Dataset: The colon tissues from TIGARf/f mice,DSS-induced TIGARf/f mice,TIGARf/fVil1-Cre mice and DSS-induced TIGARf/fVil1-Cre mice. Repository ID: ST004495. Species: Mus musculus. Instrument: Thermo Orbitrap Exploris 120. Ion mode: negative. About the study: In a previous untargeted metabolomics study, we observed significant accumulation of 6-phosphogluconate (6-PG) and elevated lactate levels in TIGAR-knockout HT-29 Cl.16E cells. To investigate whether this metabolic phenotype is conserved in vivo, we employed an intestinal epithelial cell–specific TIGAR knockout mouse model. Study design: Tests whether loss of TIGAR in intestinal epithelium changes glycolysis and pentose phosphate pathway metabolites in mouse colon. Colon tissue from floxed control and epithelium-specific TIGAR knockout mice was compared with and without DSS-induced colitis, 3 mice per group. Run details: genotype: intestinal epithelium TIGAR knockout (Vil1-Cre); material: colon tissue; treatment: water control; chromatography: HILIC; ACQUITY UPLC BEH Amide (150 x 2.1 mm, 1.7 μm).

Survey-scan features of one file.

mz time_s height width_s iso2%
85.004 155 1.1e6 1 -
823.561 155 8.0e5 16 -
841.535 155 2.8e5 11 -
465.286 156 3.7e5 8 -
871.578 156 2.1e5 9 -
870.616 156 2.4e5 12 -
925.548 156 1.8e5 11 -
177.034 156 1.3e5 4 -
93.398 157 2.2e5 20 -
150.023 157 4.7e5 4 -
191.984 157 3.9e5 91 -
836.545 157 1.6e5 9 -
827.559 157 1.4e5 10 -
85.004 158 1.1e6 3 -
843.549 158 9.6e5 18 -
816.530 158 5.0e5 10 -
470.323 158 2.1e5 32 -
246.088 158 1.5e5 29 -
821.545 158 2.0e5 10 -
789.507 158 1.9e5 18 -
455.316 158 1.5e5 5 -
80.917 159 6.5e5 1 -
845.563 159 5.4e5 19 -
226.953 159 2.9e5 60 -
826.560 159 2.5e5 12 -
815.519 159 1.3e5 12 -
172.040 159 2.4e5 29 -
845.610 160 2.3e5 18 -
924.593 160 3.7e5 19 -
825.577 160 5.1e5 12 -
212.786 160 3.7e5 3 -
846.568 160 3.0e5 12 -
405.264 160 2.7e5 11 -
178.815 160 2.5e5 3 -
239.805 160 2.5e5 3 -
828.572 160 1.6e5 13 -
206.939 160 9.8e5 63 -
210.935 160 2.5e5 5 -
176.817 160 1.5e5 3 -
91.055 160 1.3e5 7 -
214.783 161 7.5e5 3 -
216.781 161 7.2e5 3 -
241.802 161 4.1e5 3 -
260.730 161 2.2e5 2 -
258.733 161 1.8e5 2 -
245.798 161 1.6e5 3 -
260.830 161 1.5e5 2 -
262.728 161 1.3e5 2 -
844.603 161 6.6e5 19 -
218.778 161 3.9e5 3 -
243.800 161 3.2e5 3 -
115.040 161 3.1e5 7 -
213.826 161 1.9e5 4 -
925.602 161 1.8e5 10 -
179.964 161 3.2e5 61 -
174.056 162 1.4e5 28 -
812.545 162 4.9e5 18 -
772.529 162 2.4e5 19 -
294.986 162 1.3e5 4 -
813.548 163 2.5e5 10 -
263.044 163 2.2e5 3 -
224.958 163 2.0e5 59 -
255.124 163 1.3e5 44 -
818.538 163 3.2e5 20 -
217.048 163 2.8e5 7 -
293.034 163 1.4e5 7 -
171.056 164 6.2e5 35 -
184.062 164 2.4e5 4 -
790.513 164 2.2e5 10 -
122.976 164 7.5e5 16 -
901.552 164 1.4e5 16 -
896.563 164 2.2e5 16 -
228.161 164 2.5e5 6 -
898.579 165 5.1e5 16 -
243.968 165 3.6e5 59 -
227.950 165 1.1e6 77 -
822.558 165 1.3e5 19 -
799.561 166 5.7e5 16 -
748.528 166 4.3e5 17 -
820.553 166 3.7e5 18 -
240.925 166 3.2e5 41 -
747.517 166 2.6e5 17 -
445.114 166 2.3e5 3 -
141.067 166 2.0e5 13 -
848.572 166 1.4e5 9 -
217.960 166 1.1e6 69 -
208.936 166 6.1e5 39 -
817.534 166 4.9e5 19 -
498.355 166 3.2e5 46 -
162.949 166 2.8e5 38 -
797.545 166 2.8e5 10 -
802.556 166 2.3e5 10 -
899.583 166 2.3e5 16 -
90.731 166 1.5e5 16 -
196.875 166 1.4e5 43 -
774.544 167 1.5e5 15 -
112.986 168 5.3e5 5 -
792.529 168 3.8e5 16 -
818.588 168 1.1e6 17 10
746.513 168 5.3e5 16 -
202.062 168 3.2e5 4 -
819.549 168 7.1e5 18 -
183.960 168 1.5e5 56 -
216.992 168 1.3e5 8 -
766.511 169 2.0e5 9 -
164.946 169 1.5e5 46 -
122.976 169 7.5e5 24 -
722.513 169 4.3e5 15 -
793.535 169 4.3e5 18 -
791.519 169 2.5e5 16 -
238.948 169 2.1e5 50 -
803.561 169 1.4e5 9 -
788.547 170 8.1e5 14 -
773.542 170 2.3e5 17 -
791.563 170 6.2e5 14 -
765.506 170 1.5e5 20 -
177.041 171 1.3e5 38 -
112.999 171 3.2e5 6 -
872.563 171 1.9e5 14 -
771.528 171 1.4e5 16 -
85.004 172 1.1e6 2 -
170.046 172 3.1e5 3 -
181.961 172 2.1e5 61 -
98.025 172 1.7e5 5 -
113.024 172 3.5e5 18 -
205.062 172 2.0e5 8 -
242.920 172 1.5e5 43 -
268.098 172 1.9e5 7 -
218.999 172 1.4e5 54 -
762.530 173 2.5e5 6 -
409.274 173 1.9e5 3 -
249.892 173 2.6e5 43 -
483.091 173 1.9e5 4 -
87.009 174 3.3e5 21 -
71.014 174 2.4e5 20 -
239.946 174 1.6e5 42 -
750.540 174 1.4e5 16 -
85.029 174 3.7e5 19 -
764.519 174 2.6e5 14 -
486.065 174 1.4e5 3 -
219.007 174 2.5e5 71 -
190.986 175 2.7e5 63 -
131.035 175 1.4e5 14 -
112.986 175 5.6e5 33 -
513.356 175 4.4e5 10 -
247.892 175 9.1e5 44 -
821.561 175 2.5e5 16 -
196.980 175 2.1e5 58 -
749.531 175 1.9e5 17 -
900.592 175 1.7e5 17 -
218.922 175 6.8e5 45 -
219.956 175 4.2e5 67 -
398.958 175 1.5e5 50 -
452.332 175 1.4e5 10 -
763.506 175 1.3e5 2 -
569.265 175 1.3e5 10 -
211.929 176 5.5e5 52 -
202.026 176 3.1e5 92 -
824.581 176 2.8e5 4 -
237.950 177 3.5e5 52 -
237.974 177 1.3e5 6 -
209.155 177 4.4e5 70 -
231.978 177 3.4e5 88 -
890.591 177 3.7e5 3 -
762.506 177 3.5e5 8 -
892.606 177 3.4e5 4 -
794.537 177 2.4e5 18 -
852.610 177 1.3e5 4 -
476.262 178 4.3e5 9 -
888.577 178 2.7e5 5 -
427.262 178 7.2e5 9 -
487.273 178 3.2e5 9 -
549.274 178 2.0e5 9 -
489.263 178 1.9e5 9 -
449.244 178 2.7e5 9 -
220.996 179 4.0e5 90 -
849.575 179 2.2e5 5 -
842.539 179 2.2e5 6 -
948.594 179 2.1e5 5 -
723.516 179 2.1e5 16 -
868.606 179 1.0e6 6 -
847.560 179 3.2e5 3 -
238.969 179 3.2e5 70 -
868.553 179 2.7e5 3 -
163.040 179 2.7e5 15 -
188.041 179 2.6e5 5 -
555.292 179 2.3e5 9 -
736.490 179 1.8e5 12 -
869.563 180 3.7e5 5 -
946.579 180 3.0e5 3 -
871.580 180 2.5e5 6 -
862.561 180 2.4e5 3 -
428.265 180 2.0e5 9 -
851.593 180 1.8e5 5 -
950.608 180 1.4e5 6 -
611.275 180 1.3e5 10 -
869.610 180 4.6e5 6 -
867.548 180 4.3e5 3 -
826.597 180 1.5e5 3 -
144.032 180 1.4e5 7 -
